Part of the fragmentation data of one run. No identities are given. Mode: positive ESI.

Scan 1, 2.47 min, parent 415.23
70.0658 ... 100.0; 72.0813 ... 2.6; 86.0969 ... 23.8; 98.0608 ... 2.9; 159.0921 ... 3.0; 183.1483 ... 6.2; 188.0705 ... 4.3; 205.0979 ... 4.2; 211.1440 ... 5.1; 302.1507 ... 34.7; 304.1234 ... 3.1; 415.2346 ... 69.6

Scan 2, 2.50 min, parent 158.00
60.9871 ... 1.4; 78.9977 ... 15.1; 97.0081 ... 49.2; 106.9923 ... 27.5; 111.0237 ... 1.6; 120.0239 ... 1.1; 121.0076 ... 1.4; 125.0026 ... 100.0; 139.0181 ... 4.8; 148.0187 ... 1.9; 158.0028 ... 2.5

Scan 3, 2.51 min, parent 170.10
55.9352 ... 11.1; 69.9344 ... 1.0; 70.9585 ... 3.7; 87.9451 ... 1.5; 88.9689 ... 8.4; 92.0501 ... 14.9; 93.0578 ... 23.3; 105.9552 ... 3.2; 106.9794 ... 0.8; 111.9848 ... 1.2; 113.9638 ... 1.0; 114.9718 ... 3.8; 123.9657 ... 1.4; 128.9509 ... 55.0; 128.9713 ... 3.4; 146.9614 ... 44.2; 146.9809 ... 11.2; 148.9765 ... 0.9; 152.0529 ... 1.2; 153.0691 ... 0.8; 160.9764 ... 0.8; 170.0964 ... 100.0

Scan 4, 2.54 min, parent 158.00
60.9874 ... 1.2; 78.9977 ... 13.4; 97.0081 ... 47.6; 106.9924 ... 25.9; 111.0237 ... 1.4; 121.0077 ... 1.8; 125.0027 ... 100.0; 139.0182 ... 5.4; 148.0186 ... 2.1; 158.0028 ... 2.5

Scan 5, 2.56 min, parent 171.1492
53.9399 ... 1.4; 55.0551 ... 10.8; 69.0705 ... 3.5; 70.9424 ... 0.9; 72.0451 ... 52.3; 83.0862 ... 15.2; 88.9529 ... 2.4; 89.0715 ... 55.3; 93.0705 ... 0.9; 97.0079 ... 4.6; 111.0807 ... 1.1; 120.0237 ... 2.5; 121.9500 ... 2.3; 125.0958 ... 1.1; 126.9555 ... 2.9; 130.0081 ... 1.5; 144.9658 ... 2.7; 147.9637 ... 1.0; 148.0184 ... 6.1; 153.0912 ... 1.3; 153.1271 ... 1.0; 171.1492 ... 100.0

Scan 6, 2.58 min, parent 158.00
60.9871 ... 1.6; 78.9977 ... 15.0; 97.0081 ... 50.0; 106.9924 ... 27.0; 111.0239 ... 1.7; 121.0080 ... 1.6; 125.0027 ... 100.0; 130.0079 ... 1.0; 139.0182 ... 5.3; 148.0184 ... 2.0; 158.0027 ... 2.2

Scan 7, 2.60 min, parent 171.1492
53.9399 ... 2.3; 55.0550 ... 10.1; 57.0705 ... 1.1; 69.0705 ... 2.8; 72.0451 ... 54.9; 83.0862 ... 13.4; 88.9531 ... 1.5; 89.0715 ... 61.5; 97.0078 ... 4.8; 97.1015 ... 1.3; 103.9399 ... 1.5; 121.9499 ... 1.5; 125.0960 ... 1.2; 126.9556 ... 4.8; 128.9509 ... 1.2; 130.0077 ... 1.7; 135.1170 ... 1.1; 144.9660 ... 4.3; 146.9612 ... 1.2; 147.9648 ... 1.1; 148.0185 ... 4.3; 171.1491 ... 100.0

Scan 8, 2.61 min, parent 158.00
60.9872 ... 1.3; 78.9977 ... 15.2; 97.0081 ... 48.4; 106.9923 ... 28.3; 111.0234 ... 1.6; 121.0080 ... 1.8; 125.0027 ... 100.0; 130.0077 ... 1.3; 139.0182 ... 4.8; 148.0183 ... 2.0; 152.9974 ... 1.0; 158.0030 ... 2.2

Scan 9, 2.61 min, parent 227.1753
69.0706 ... 8.8; 71.0862 ... 1.2; 72.0450 ... 4.1; 81.0706 ... 1.5; 85.1019 ... 1.1; 86.0970 ... 100.0; 98.0968 ... 5.1; 114.0916 ... 8.6; 154.1589 ... 18.1; 182.1540 ... 19.1; 199.1804 ... 23.1; 203.9386 ... 3.0; 208.9426 ... 1.3; 227.1753 ... 79.9

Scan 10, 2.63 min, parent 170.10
53.9730 ... 0.6; 55.9353 ... 10.9; 70.9586 ... 1.4; 87.9447 ... 0.9; 88.9691 ... 6.4; 92.0500 ... 13.5; 93.0578 ... 21.8; 105.9552 ... 2.8; 111.9846 ... 0.9; 113.9636 ... 0.9; 114.9719 ... 1.5; 123.9661 ... 2.6; 128.9509 ... 52.3; 128.9709 ... 4.6; 146.9613 ... 46.1; 146.9806 ... 10.9; 148.9770 ... 1.1; 160.9766 ... 2.3; 160.9971 ... 0.7; 170.0963 ... 100.0

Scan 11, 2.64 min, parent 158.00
78.9977 ... 13.8; 97.0081 ... 47.4; 106.9924 ... 27.0; 111.0238 ... 1.9; 121.0078 ... 1.7; 125.0027 ... 100.0; 130.0077 ... 1.2; 139.0182 ... 4.8; 148.0188 ... 2.0; 158.0027 ... 3.0

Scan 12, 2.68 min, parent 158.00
60.9873 ... 1.5; 78.9977 ... 14.9; 97.0081 ... 52.1; 106.9924 ... 29.2; 111.0236 ... 1.8; 121.0078 ... 1.9; 125.0027 ... 100.0; 139.0183 ... 4.7; 148.0187 ... 2.1; 158.0029 ... 2.8

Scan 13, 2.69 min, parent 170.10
55.9352 ... 11.9; 70.9585 ... 1.4; 72.9376 ... 0.9; 87.9450 ... 0.9; 88.9690 ... 7.7; 90.9481 ... 0.7; 92.0500 ... 14.0; 93.0578 ... 21.2; 102.9321 ... 0.7; 105.9552 ... 1.4; 106.9796 ... 0.8; 110.9217 ... 0.7; 111.9848 ... 1.3; 114.9716 ... 3.3; 123.9655 ... 2.4; 128.9509 ... 55.1; 128.9711 ... 4.0; 131.9746 ... 1.0; 146.9614 ... 48.8; 146.9805 ... 9.8; 160.9766 ... 1.1; 170.0964 ... 100.0

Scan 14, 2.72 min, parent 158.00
60.9872 ... 1.3; 78.9977 ... 14.5; 97.0081 ... 49.0; 102.0919 ... 1.2; 106.9923 ... 27.6; 111.0237 ... 1.6; 121.0076 ... 1.6; 125.0027 ... 100.0; 139.0181 ... 5.0; 148.0186 ... 2.3; 158.0029 ... 2.5

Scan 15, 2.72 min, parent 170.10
55.9353 ... 9.9; 69.9347 ... 1.0; 70.9585 ... 2.8; 72.9378 ... 0.8; 87.9452 ... 2.5; 88.9690 ... 7.1; 92.0500 ... 12.6; 93.0578 ... 20.7; 105.9552 ... 1.5; 106.9792 ... 0.7; 111.9846 ... 1.2; 113.9637 ... 0.9; 114.9716 ... 4.6; 123.9656 ... 0.9; 128.9185 ... 0.7; 128.9509 ... 58.2; 130.9659 ... 0.8; 146.9614 ... 51.4; 146.9808 ... 10.5; 148.9770 ... 0.7; 160.9779 ... 2.0; 170.0964 ... 100.0

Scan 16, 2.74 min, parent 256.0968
115.0544 ... 7.8; 155.0859 ... 1.3; 165.0700 ... 18.1; 167.0729 ... 9.3; 180.0809 ... 11.6; 181.0888 ... 1.6; 182.0966 ... 51.5; 210.0915 ... 31.3; 228.1019 ... 100.0; 256.0970 ... 7.6

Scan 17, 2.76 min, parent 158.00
60.9872 ... 1.8; 78.9977 ... 15.3; 97.0081 ... 50.0; 106.9924 ... 27.9; 111.0234 ... 1.9; 121.0078 ... 1.5; 125.0027 ... 100.0; 139.0182 ... 4.8; 148.0185 ... 2.2; 158.0029 ... 2.7

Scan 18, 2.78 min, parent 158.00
60.9872 ... 1.3; 78.9977 ... 15.4; 97.0081 ... 50.3; 106.9924 ... 28.1; 111.0235 ... 1.6; 121.0080 ... 1.4; 125.0027 ... 100.0; 139.0182 ... 5.1; 148.0185 ... 2.3; 158.0027 ... 2.1

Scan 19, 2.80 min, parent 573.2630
72.0814 ... 3.7; 100.0760 ... 3.2; 136.9594 ... 2.3; 197.9349 ... 2.2; 259.7976 ... 2.3; 298.1258 ... 6.0; 398.0901 ... 2.6; 428.1883 ... 12.0; 573.2631 ... 100.0

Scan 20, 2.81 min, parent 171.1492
53.9398 ... 2.9; 55.0551 ... 8.9; 67.0982 ... 1.4; 69.0707 ... 4.3; 72.0452 ... 57.0; 78.9977 ... 1.4; 81.0705 ... 1.1; 83.0862 ... 14.3; 88.9530 ... 2.7; 89.0716 ... 55.0; 97.0081 ... 6.8; 107.0859 ... 1.4; 111.0806 ... 1.2; 120.0242 ... 2.2; 125.0962 ... 1.2; 126.9558 ... 5.5; 130.0079 ... 3.3; 135.1170 ... 1.5; 144.9665 ... 5.6; 148.0185 ... 8.5; 153.1271 ... 1.2; 171.1492 ... 100.0

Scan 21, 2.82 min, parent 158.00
60.9873 ... 1.5; 78.9977 ... 14.6; 97.0082 ... 47.5; 106.9924 ... 25.8; 111.0236 ... 1.5; 121.0075 ... 1.5; 125.0028 ... 100.0; 130.0079 ... 1.3; 139.0182 ... 4.7; 148.0185 ... 2.1; 158.0030 ... 2.2

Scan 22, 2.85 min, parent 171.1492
53.9399 ... 3.1; 55.0552 ... 8.1; 57.0706 ... 1.3; 67.0979 ... 2.0; 69.0706 ... 4.1; 72.0452 ... 56.5; 83.0862 ... 14.1; 88.9532 ... 2.6; 89.0716 ... 57.5; 93.0582 ... 1.4; 94.0610 ... 1.1; 97.0082 ... 6.4; 120.0238 ... 1.3; 126.9557 ... 6.3; 128.9510 ... 1.5; 129.9521 ... 1.5; 130.0079 ... 4.1; 135.1169 ... 1.0; 144.9661 ... 3.7; 147.9648 ... 1.2; 148.0184 ... 6.9; 171.1493 ... 100.0

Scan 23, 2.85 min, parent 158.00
60.9872 ... 1.8; 78.9977 ... 14.3; 97.0081 ... 50.5; 106.9924 ... 28.8; 111.0235 ... 1.8; 121.0076 ... 1.5; 125.0028 ... 100.0; 139.0182 ... 4.7; 143.0130 ... 1.0; 148.0186 ... 2.6; 158.0029 ... 2.3

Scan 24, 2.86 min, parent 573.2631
55.0548 ... 1.8; 72.0815 ... 6.1; 94.8979 ... 1.5; 100.0763 ... 7.4; 296.1104 ... 3.0; 298.1264 ... 13.8; 351.6547 ... 1.7; 390.1169 ... 1.4; 401.4925 ... 1.4; 428.1894 ... 11.9; 441.1858 ... 5.9; 441.4373 ... 1.7; 459.1960 ... 1.6; 573.2631 ... 100.0

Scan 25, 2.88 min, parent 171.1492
53.9399 ... 3.2; 55.0552 ... 12.6; 67.0989 ... 1.5; 69.0706 ... 6.9; 72.0452 ... 64.4; 78.9977 ... 1.7; 83.0863 ... 15.1; 88.9529 ... 3.2; 89.0716 ... 65.7; 95.0860 ... 1.5; 97.0078 ... 5.8; 97.0650 ... 1.2; 103.9398 ... 1.4; 120.0235 ... 1.3; 126.9558 ... 5.2; 128.9507 ... 1.6; 130.0082 ... 1.5; 144.9663 ... 4.2; 147.9649 ... 1.3; 148.0188 ... 7.9; 153.1273 ... 3.1; 171.1493 ... 100.0

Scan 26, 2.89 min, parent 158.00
60.9872 ... 1.4; 78.9977 ... 15.7; 97.0082 ... 49.5; 106.9924 ... 27.3; 111.0236 ... 1.7; 121.0077 ... 1.6; 125.0028 ... 100.0; 139.0184 ... 4.9; 148.0186 ... 2.6; 158.0028 ... 2.1

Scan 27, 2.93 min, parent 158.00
60.9873 ... 1.4; 78.9978 ... 15.6; 97.0082 ... 52.4; 102.0919 ... 1.1; 106.9925 ... 28.2; 111.0236 ... 1.8; 120.0241 ... 1.2; 121.0079 ... 1.7; 125.0028 ... 100.0; 130.0080 ... 1.2; 139.0183 ... 5.4; 148.0187 ... 2.0; 158.0032 ... 2.4

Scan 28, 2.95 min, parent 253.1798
81.0706 ... 18.1; 93.0705 ... 12.2; 95.0860 ... 20.4; 97.0654 ... 16.4; 105.0703 ... 8.0; 107.0862 ... 16.6; 109.0652 ... 8.8; 109.1015 ... 10.2; 119.0858 ... 31.7; 121.1016 ... 33.5; 133.1013 ... 30.0; 135.1171 ... 14.3; 147.1169 ... 12.7; 157.1016 ... 8.9; 159.1173 ... 20.3; 173.1325 ... 9.5; 175.1484 ... 29.7; 179.1069 ... 12.9; 199.1486 ... 19.6; 217.1589 ... 100.0; 235.1695 ... 73.0; 253.1801 ... 10.0

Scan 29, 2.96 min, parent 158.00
60.9873 ... 1.3; 65.8945 ... 1.3; 78.9978 ... 15.4; 97.0082 ... 46.7; 106.9924 ... 26.1; 111.0239 ... 1.5; 121.0080 ... 1.2; 125.0028 ... 100.0; 139.0183 ... 5.1; 148.0185 ... 2.5; 158.0031 ... 2.5

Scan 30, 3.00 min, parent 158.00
60.9872 ... 1.2; 78.9978 ... 14.5; 97.0082 ... 47.6; 106.9925 ... 27.8; 111.0238 ... 1.8; 121.0078 ... 1.6; 125.0028 ... 100.0; 130.0082 ... 1.1; 139.0185 ... 5.3; 148.0187 ... 2.3; 158.0030 ... 2.6

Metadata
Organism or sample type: Cladosporium cladosporioides
Instrument: Q Exactive Plus
Preparation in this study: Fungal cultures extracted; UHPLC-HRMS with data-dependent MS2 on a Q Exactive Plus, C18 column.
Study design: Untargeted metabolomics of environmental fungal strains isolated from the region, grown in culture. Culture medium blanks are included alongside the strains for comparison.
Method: UHPLC-HRMS ddMS2 C18 Q Exactive Plus
Study: environmental fungi dataset 01
